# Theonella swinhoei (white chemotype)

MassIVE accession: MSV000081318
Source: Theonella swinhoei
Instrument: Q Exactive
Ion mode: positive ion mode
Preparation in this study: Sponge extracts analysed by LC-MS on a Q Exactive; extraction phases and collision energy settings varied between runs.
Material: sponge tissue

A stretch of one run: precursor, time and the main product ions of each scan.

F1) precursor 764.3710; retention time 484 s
764.3715: 68;
733.3488: 42;
732.3453: 100;
716.3254: 2;
715.3213: 10;
714.3340: 10;
697.3073: 4;
687.3218: 3;
373.7430: 2;
365.1911: 4;
337.3333: 2;
304.1283: 3;
269.1603: 12;
190.0861: 3;
140.0816: 4;
92.1066: 4;
70.0659: 8

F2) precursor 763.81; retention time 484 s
733.3477: 14;
732.3451: 100;
715.3202: 6;
714.3349: 8;
697.3065: 3;
687.3248: 2;
269.1605: 2

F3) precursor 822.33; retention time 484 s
820.4194: 6;
805.4146: 7;
804.4148: 19;
803.4166: 30;
764.3705: 2;
755.3300: 48;
754.3274: 100;
737.3083: 5;
736.3121: 7;
694.2983: 3;
613.2382: 6

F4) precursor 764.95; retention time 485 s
734.3514: 11;
733.3479: 58;
732.3450: 100;
716.3290: 4;
715.3250: 9;
714.3357: 7;
697.3100: 4;
687.3205: 2;
269.1605: 3

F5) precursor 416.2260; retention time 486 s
416.2273: 6;
411.2536: 5;
410.2503: 23;
408.2112: 4;
403.2314: 6;
402.7306: 16;
402.2292: 34;
395.2108: 10;
394.2079: 49;
382.2569: 4;
374.2022: 3;
373.7003: 8;
370.2188: 6;
354.1955: 10;
353.1924: 46;
341.1929: 9;
337.1873: 3;
325.1970: 3;
301.1975: 3;
297.1553: 11;
284.1706: 8;
256.1764: 17;
240.1570: 3;
221.1281: 5;
212.1300: 3;
196.1074: 3;
195.1491: 3;
193.1329: 2;
179.0811: 3;
171.0873: 6;
167.1542: 3;
142.0862: 3;
127.0980: 4;
112.1121: 2;
71.0690: 4;
70.0658: 100

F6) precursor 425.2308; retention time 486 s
410.2189: 3;
409.7200: 8;
409.2186: 17;
397.2380: 7;
396.2334: 39;
395.7227: 35;
395.2202: 83;
394.2078: 55;
386.2159: 4;
386.1513: 3;
385.6501: 6;
377.1453: 6;
368.2396: 5;
367.1946: 4;
366.6926: 11;
356.2032: 7;
353.1924: 7;
340.1791: 9;
339.1769: 47;
337.1871: 3;
327.1770: 7;
297.1553: 12;
287.1822: 3;
270.1554: 10;
242.1606: 14;
233.1499: 7;
221.1281: 4;
196.1077: 7;
195.1488: 3;
179.0814: 3;
171.0873: 4;
167.1543: 3;
156.1017: 3;
127.0980: 4;
71.0691: 4;
70.0658: 100

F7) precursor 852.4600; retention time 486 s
852.4567: 100;
850.4596: 60;
842.3922: 2;
835.4341: 13;
834.4320: 39;
833.4312: 63;
832.4467: 4;
823.4610: 2;
821.4377: 5;
820.4358: 25;
819.4346: 100;
818.4333: 29;
817.4318: 3;
816.4158: 3;
803.4071: 2;
802.4091: 6;
744.3880: 2;
675.3314: 2;
647.3411: 3;
550.2875: 3;
549.2810: 3;
532.2681: 3;
531.2701: 2;
435.2411: 4;
244.1676: 3;
243.1646: 4

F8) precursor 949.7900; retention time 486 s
877.3549: 6;
871.4039: 7;
869.4267: 6;
863.4640: 11;
855.4185: 30;
854.4319: 81;
853.4260: 100;
839.4089: 6;
832.4576: 6;
831.4474: 7;
764.3712: 30;
754.3316: 9;
732.3440: 20;
664.3087: 5;
377.2018: 8;
359.8136: 5;
300.1198: 4;
243.1324: 4;
240.1322: 5;
231.0968: 6;
213.0871: 7;
183.1494: 5;
171.1126: 18;
143.1176: 16

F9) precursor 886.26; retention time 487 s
855.4287: 12;
854.4335: 32;
853.4280: 57;
828.4200: 3;
827.4120: 9;
765.3803: 7;
764.3691: 7;
733.3524: 3;
680.3513: 3;
592.3143: 3;
401.1648: 9;
344.1451: 7;
282.1802: 10;
274.1030: 7;
244.1659: 11;
240.1339: 3;
229.1186: 8;
211.1433: 9;
209.0916: 3;
201.1235: 9;
199.1077: 9;
185.0919: 32;
183.1491: 7;
181.0968: 5;
171.1126: 13;
171.0765: 5;
167.0812: 8;
158.1002: 6;
157.0971: 100;
139.0863: 6;
129.1021: 10

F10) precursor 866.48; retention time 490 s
866.4699: 100;
864.4751: 45;
858.9031: 8;
858.3984: 26;
857.9002: 53;
857.4002: 60;
856.8920: 3;
851.3967: 7;
850.8967: 11;
850.3961: 12;
849.8922: 13;
849.4083: 42;
848.8956: 33;
848.4512: 88;
847.4403: 77;
842.8890: 9;
842.3858: 24;
841.8910: 33;
841.3843: 36;
835.4365: 6;
834.4542: 22;
833.8800: 5;
833.4501: 79;
832.4510: 31;
831.4391: 2;
830.4210: 2;
817.4357: 8;
816.4304: 14;
815.4292: 3;
737.3636: 11;
707.3160: 2;
546.2674: 3;
284.1707: 6;
244.1736: 5;
243.1700: 10;
127.0978: 5

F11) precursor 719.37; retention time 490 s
719.3708: 100;
635.3190: 2;
634.3197: 4;
620.3068: 1;
584.3633: 1;
583.3516: 5;
460.0420: 1;
428.2576: 2;
427.2550: 8;
380.0052: 1;
342.9502: 1;
330.2077: 1;
294.1268: 2;
293.1239: 23;
276.0987: 1;
251.1013: 3;
212.1483: 1;
211.1439: 4;
183.1491: 5;
147.0435: 1;
120.0814: 1;
112.0868: 1

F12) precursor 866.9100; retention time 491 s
866.9048: 17;
859.3976: 3;
858.8998: 20;
858.4008: 41;
857.9019: 56;
857.3996: 59;
851.8940: 6;
851.3967: 15;
850.8993: 10;
850.3929: 24;
849.8984: 18;
849.4081: 66;
848.8966: 25;
848.4505: 100;
847.4413: 67;
843.4076: 2;
842.8908: 15;
842.3882: 34;
841.8870: 45;
841.3873: 36;
840.8904: 2;
840.3882: 2;
835.4460: 3;
834.4496: 23;
833.4525: 52;
831.4349: 7;
830.4207: 3;
817.4369: 9;
816.4349: 15;
737.3641: 14;
706.8128: 3;
690.7941: 2;
426.4773: 2;
399.3592: 2;
243.1700: 8;
127.0979: 2

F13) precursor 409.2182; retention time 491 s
409.2199: 6;
401.2039: 5;
397.2361: 4;
396.2351: 21;
395.7234: 13;
395.2199: 39;
394.7245: 3;
394.2079: 40;
386.2185: 3;
380.1938: 3;
368.2385: 5;
367.1940: 3;
366.6923: 6;
356.2035: 5;
353.1925: 10;
340.1801: 5;
339.1770: 34;
338.1826: 3;
337.1866: 3;
327.1778: 7;
297.1551: 10;
270.1555: 7;
256.1775: 3;
242.1608: 10;
233.1495: 5;
221.1282: 4;
195.1490: 3;
171.0871: 3;
167.1541: 3;
165.1383: 2;
142.0863: 3;
127.0978: 4;
112.1123: 3;
86.0970: 5;
71.0691: 5;
70.0658: 100

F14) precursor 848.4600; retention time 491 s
848.4540: 15;
831.4456: 100;
817.4307: 39;
816.4370: 4;
814.4166: 2;
548.2845: 4;
530.2700: 3;
434.2390: 4;
243.1697: 2

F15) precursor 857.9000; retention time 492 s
857.9009: 85;
856.3972: 3;
850.8940: 2;
850.3929: 36;
849.8938: 28;
849.3967: 57;
848.8953: 78;
848.3946: 70;
843.3890: 8;
842.8903: 25;
842.3883: 48;
841.8892: 74;
841.3865: 100;
840.8915: 3;
840.3857: 10;
839.8862: 6;
839.4094: 8;
834.3777: 16;
833.8813: 3;
833.3813: 3;
832.8725: 6;
831.8807: 2;
815.4199: 6;
814.4391: 11;
801.3967: 2;
707.3036: 2;
706.8115: 3;
699.8016: 3;
698.8111: 2;
697.7986: 2;
639.0316: 2;
514.2408: 3;
284.1706: 6;
256.1770: 3;
243.1688: 3;
127.0975: 2

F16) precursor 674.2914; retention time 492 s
637.3463: 2;
567.2036: 2;
566.2429: 3;
527.6111: 2;
481.1718: 3;
470.3146: 2;
456.8010: 2;
335.1348: 4;
318.1069: 9;
315.9880: 2;
307.1401: 2;
296.1240: 18;
262.0905: 2;
261.0872: 16;
256.1756: 2;
239.1019: 18;
211.1440: 2;
205.0690: 3;
204.0653: 54;
198.0750: 2;
193.0972: 10;
183.1489: 3;
183.0844: 2;
182.0811: 58;
165.0544: 12;
148.0474: 10;
147.0439: 100;
136.0755: 34;
120.0810: 3;
119.0492: 4;
115.0501: 2

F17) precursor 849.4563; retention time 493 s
849.4561: 86;
836.6752: 3;
832.4496: 53;
831.4462: 100;
817.4281: 10;
814.4246: 5;
751.2645: 3;
644.8021: 4;
613.8162: 3;
603.8177: 3;
549.2866: 5;
548.2806: 14;
530.2734: 16;
503.2582: 4;
499.5534: 3;
451.2479: 3;
434.2391: 17;
243.1699: 4;
229.1546: 6;
171.0867: 3;
127.0975: 6;
70.0657: 12

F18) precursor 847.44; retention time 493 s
847.4380: 100;
831.4457: 24;
830.4409: 7;
829.4133: 3;
817.4340: 3;
816.4349: 32;
812.3890: 1;
803.4208: 2;
799.4042: 5;
798.4203: 1;
781.3949: 3;
771.4091: 1;
756.4006: 2;
548.2825: 3;
546.2593: 2;
530.2727: 2;
503.2578: 1;
434.2393: 2;
243.1695: 2

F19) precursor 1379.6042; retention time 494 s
1379.6038: 100;
1348.5787: 68;
1347.5759: 98;
1216.5299: 6;
1184.5015: 3;
882.4284: 2;
881.4329: 8;
849.4084: 3;
833.3884: 2;
832.3819: 7;
566.2410: 6;
548.2326: 3;
243.1702: 10

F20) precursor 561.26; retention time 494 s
551.9293: 100;
518.3038: 65;
394.2119: 79;
387.2141: 60;
353.1931: 67;
256.1773: 78;
242.1623: 54;
211.1441: 58;
204.9482: 45;
193.1347: 46;
183.1490: 93;
155.0955: 32;
132.1075: 37;
127.0985: 47;
121.1448: 29;
120.0809: 30

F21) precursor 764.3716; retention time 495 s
764.3708: 63;
733.3490: 46;
732.3452: 100;
731.7549: 3;
716.3521: 3;
715.3287: 16;
714.3356: 12;
697.3112: 4;
626.3013: 3;
528.2888: 2;
516.8247: 2;
269.1606: 12;
257.0000: 2;
140.0821: 4;
86.0968: 5;
70.0658: 17

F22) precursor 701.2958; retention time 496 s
701.2956: 26;
693.2795: 4;
686.7831: 7;
686.2845: 40;
685.7844: 84;
685.2834: 100;
620.7670: 4;
620.2676: 9;
619.7645: 10;
604.7500: 7;
604.2523: 18;
603.7531: 25;
521.1633: 10;
358.1001: 3;
296.1242: 2;
204.0653: 6;
182.0809: 4;
147.0438: 11;
136.0753: 5;
127.0978: 3

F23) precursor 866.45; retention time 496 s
866.4586: 100;
864.9227: 6;
864.4760: 20;
858.9055: 5;
858.4009: 20;
857.9009: 36;
857.4002: 33;
851.3945: 5;
850.8909: 9;
850.3941: 11;
849.8955: 8;
849.4064: 33;
848.8950: 21;
848.4537: 62;
847.4407: 52;
842.8878: 5;
842.3896: 14;
841.8871: 23;
841.3875: 27;
835.4332: 6;
834.4344: 23;
833.4401: 54;
832.4518: 9;
831.4324: 2;
830.4317: 2;
817.4319: 7;
816.4307: 15;
815.4205: 3;
803.4221: 3;
737.3718: 5;
735.3885: 3;
532.2596: 2;
514.2410: 2;
284.1704: 3;
243.1700: 6;
127.0981: 3

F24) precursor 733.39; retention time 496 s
733.3867: 100;
716.3286: 1;
714.3301: 1;
635.3247: 3;
634.3182: 8;
598.3787: 1;
597.3715: 5;
590.3310: 1;
442.2748: 3;
441.3181: 1;
441.2685: 7;
406.1199: 1;
373.1493: 1;
294.1270: 3;
293.1241: 25;
251.1030: 4;
231.1347: 1;
227.9983: 1;
211.1446: 5;
183.1492: 6;
167.0921: 4;
120.0811: 1;
112.0871: 1

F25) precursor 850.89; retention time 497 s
850.8970: 3;
842.3879: 3;
841.8865: 6;
841.3831: 3;
834.8791: 3;
834.4334: 18;
833.4313: 100;
832.4490: 88;
831.4463: 95;
818.4415: 5;
817.4348: 9;
816.4110: 4;
815.4178: 4;
814.4193: 4;
786.4212: 2;
736.3681: 2;
721.3732: 3;
548.2806: 3;
530.2706: 3;
434.2383: 5;
284.1714: 2;
229.1542: 3

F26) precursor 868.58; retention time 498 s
866.9003: 15;
866.4559: 3;
859.9055: 9;
859.4051: 18;
858.8980: 52;
858.4025: 65;
857.9014: 47;
852.3958: 4;
851.8942: 10;
851.3952: 30;
850.8943: 19;
850.4390: 52;
849.8985: 17;
849.4407: 100;
848.9020: 17;
848.4396: 8;
843.3914: 14;
842.8928: 28;
842.3871: 55;
841.8873: 41;
841.3944: 4;
840.8965: 3;
836.4266: 10;
835.4437: 27;
834.4259: 3;
833.8766: 3;
833.4030: 3;
820.4151: 3;
819.3863: 5;
818.4327: 8;
817.4424: 19;
815.4152: 4;
806.4001: 4;
738.3792: 3;
737.3762: 19;
736.3929: 4

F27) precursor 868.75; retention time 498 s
866.9167: 6;
859.8947: 4;
859.4041: 18;
858.9030: 35;
858.4006: 51;
857.9008: 28;
852.4109: 8;
851.8924: 3;
851.3978: 35;
850.8906: 10;
850.4346: 46;
849.8912: 17;
849.4414: 100;
848.8999: 14;
843.8909: 2;
843.3910: 11;
842.8909: 27;
842.3870: 33;
841.8884: 21;
838.4157: 4;
837.4075: 8;
836.4319: 10;
835.4339: 27;
831.4294: 3;
818.4260: 9;
817.4336: 17;
806.4037: 3;
738.3781: 4;
737.3897: 17;
736.3911: 3;
701.3182: 2;
530.9508: 2;
391.3361: 2;
247.1087: 2;
243.1705: 3;
171.1129: 3

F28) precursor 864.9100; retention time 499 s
864.9104: 7;
857.3988: 5;
849.3921: 6;
848.8993: 5;
848.4335: 13;
847.4419: 25;
846.4563: 5;
845.4573: 6;
834.4373: 5;
833.4396: 48;
832.4487: 84;
831.4460: 100;
815.4220: 5;
814.4163: 5;
786.4120: 3;
735.3901: 15;
687.3433: 4;
659.3478: 4;
548.2807: 4;
530.2731: 7;
434.2384: 8;
310.1503: 3;
284.1718: 3;
243.1698: 10;
127.0976: 2

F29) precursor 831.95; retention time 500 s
816.4033: 22;
815.4191: 60;
814.4201: 64;
813.4399: 18;
787.4248: 22;
786.4275: 33;
756.3995: 24;
687.3425: 21;
659.3485: 27;
549.2841: 19;
548.2842: 63;
531.2697: 29;
530.2714: 86;
504.2623: 20;
503.2588: 32;
479.2588: 26;
461.2494: 16;
435.2425: 21;
434.2394: 100;
337.1866: 20;
284.1710: 25

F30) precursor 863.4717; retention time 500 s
863.4716: 100;
848.3914: 2;
832.4548: 24;
831.4449: 62;
791.6211: 2;
755.6841: 2;
562.3006: 2;
549.2841: 2;
548.2845: 7;
530.2709: 10;
435.2386: 2;
434.2398: 17;
387.0985: 2;
353.1927: 7;
310.1514: 7;
293.1240: 2;
292.1400: 3;
284.1712: 6;
244.1752: 2;
243.1692: 24;
224.1031: 7;
196.1093: 2;
171.0874: 2;
130.0178: 2;
127.0979: 8;
110.0707: 2;
85.8653: 1;
70.0659: 14

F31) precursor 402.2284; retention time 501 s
397.2397: 4;
396.2353: 18;
395.2115: 4;
394.2085: 15;
389.2183: 8;
388.7144: 16;
388.2132: 41;
387.7175: 2;
382.2223: 7;
381.1974: 5;
380.1914: 36;
379.2112: 4;
368.2385: 3;
359.6862: 8;
356.2034: 4;
340.1791: 8;
339.1771: 38;
327.1775: 6;
297.1572: 4;
283.1398: 7;
270.1559: 8;
242.1617: 11;
156.0771: 4;
127.0983: 4;
72.0817: 2;
71.0693: 5;
70.0658: 100

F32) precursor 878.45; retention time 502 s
864.4093: 19;
861.4338: 53;
860.4360: 66;
859.4734: 2;
848.3915: 11;
847.4595: 26;
846.4641: 65;
845.4620: 100;
843.4086: 4;
842.3997: 6;
841.3927: 13;
840.4172: 5;
839.4113: 8;
829.4315: 4;
828.4417: 9;
793.3953: 10;
434.2386: 2;
257.1850: 2;
243.1698: 5;
209.0959: 3

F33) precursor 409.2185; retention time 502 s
409.2191: 5;
401.2023: 4;
397.2384: 5;
396.2351: 22;
395.7230: 14;
395.2195: 38;
394.7245: 6;
394.2079: 39;
386.2166: 3;
380.1916: 4;
368.2411: 3;
367.1960: 3;
366.6925: 6;
356.2037: 5;
353.1926: 7;
340.1793: 6;
339.1771: 33;
338.1832: 6;
337.1862: 4;
327.1768: 6;
297.1552: 10;
270.1560: 6;
263.1387: 3;
256.1772: 2;
242.1606: 10;
233.1505: 3;
221.1276: 3;
195.1497: 3;
171.0876: 5;
167.1541: 3;
156.0763: 4;
142.0861: 2;
128.0820: 3;
127.0979: 4;
71.0691: 5;
70.0658: 100

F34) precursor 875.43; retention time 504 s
875.4365: 100;
873.9116: 3;
866.4019: 5;
865.9070: 7;
865.4080: 14;
864.9111: 13;
864.4091: 1;
860.4031: 1;
858.9024: 3;
858.4050: 5;
857.9039: 5;
857.4112: 2;
856.4006: 3;
849.8983: 8;
849.3954: 12;
848.9011: 11;
848.3947: 3;
844.4114: 25;
843.4097: 47;
842.4003: 2;
840.4156: 7;
839.4148: 11;
831.4449: 2;
827.3876: 1;
826.3867: 2;
815.4153: 1;
560.2410: 1;
542.2355: 2;
322.1138: 3;
284.1713: 2;
243.1701: 5

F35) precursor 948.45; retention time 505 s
863.4805: 10;
854.4281: 50;
853.4265: 100;
848.5281: 5;
505.5720: 5;
498.8680: 5;
247.8333: 5;
171.2098: 4;
127.9428: 5;
116.0710: 10;
91.8581: 4;
86.0973: 21;
72.0816: 10;
70.0660: 7

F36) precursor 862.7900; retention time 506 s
845.4597: 3;
835.4779: 2;
832.4481: 11;
831.4454: 100;
814.4225: 5;
786.4245: 2;
687.3416: 3;
548.2816: 3;
530.2707: 4;
434.2397: 5;
243.1698: 5

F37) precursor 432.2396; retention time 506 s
417.2267: 4;
416.7279: 10;
416.2261: 19;
411.2536: 9;
410.2503: 34;
403.2316: 10;
402.7304: 38;
402.2291: 75;
398.2140: 3;
395.2108: 14;
394.2074: 59;
393.7225: 4;
393.2239: 5;
382.2551: 6;
374.2017: 6;
373.7000: 11;
370.2189: 9;
354.1955: 11;
353.1924: 61;
341.1929: 7;
337.1853: 5;
301.1976: 4;
297.1553: 12;
284.1708: 13;
256.1763: 19;
240.1573: 6;
221.1278: 4;
196.1078: 7;
195.1489: 4;
179.0814: 4;
171.0871: 6;
167.1539: 3;
153.0657: 3;
127.0979: 4;
71.0692: 5;
70.0658: 100

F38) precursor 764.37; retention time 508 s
764.3729: 100;
747.3735: 3;
746.3760: 3;
733.3636: 65;
732.3468: 94;
715.3301: 9;
714.3399: 3;
697.3055: 2;
597.3680: 7;
293.1236: 6;
269.1606: 3;
183.1504: 3;
120.0813: 3

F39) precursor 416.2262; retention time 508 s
416.2282: 4;
411.2539: 4;
410.2507: 20;
408.7141: 3;
408.2127: 7;
403.2259: 6;
402.7308: 14;
402.2292: 37;
395.2103: 9;
394.2081: 41;
393.2248: 3;
382.2560: 5;
374.1986: 3;
373.7000: 8;
370.2197: 7;
354.1950: 9;
353.1924: 42;
341.1921: 9;
337.1880: 4;
301.1980: 3;
298.1583: 2;
297.1553: 11;
284.1703: 9;
256.1765: 15;
240.1572: 2;
221.1271: 4;
195.1488: 3;
171.0870: 5;
167.1542: 4;
142.0864: 3;
127.0980: 3;
112.1124: 3;
86.0969: 2;
71.0690: 4;
70.0658: 100

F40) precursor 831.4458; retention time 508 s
831.4460: 100;
814.4256: 3;
786.4224: 3;
659.3470: 2;
548.2826: 10;
531.2718: 4;
530.2703: 11;
503.2617: 7;
493.0657: 2;
479.2649: 4;
462.2336: 2;
461.2516: 2;
435.2394: 4;
434.2416: 18;
351.9333: 2;
337.1882: 4;
284.1720: 3;
256.1756: 2;
185.0441: 2;
178.9565: 2;
127.0974: 3;
115.8819: 2;
92.1067: 4;
84.0950: 1;
70.0658: 7;
66.0178: 2
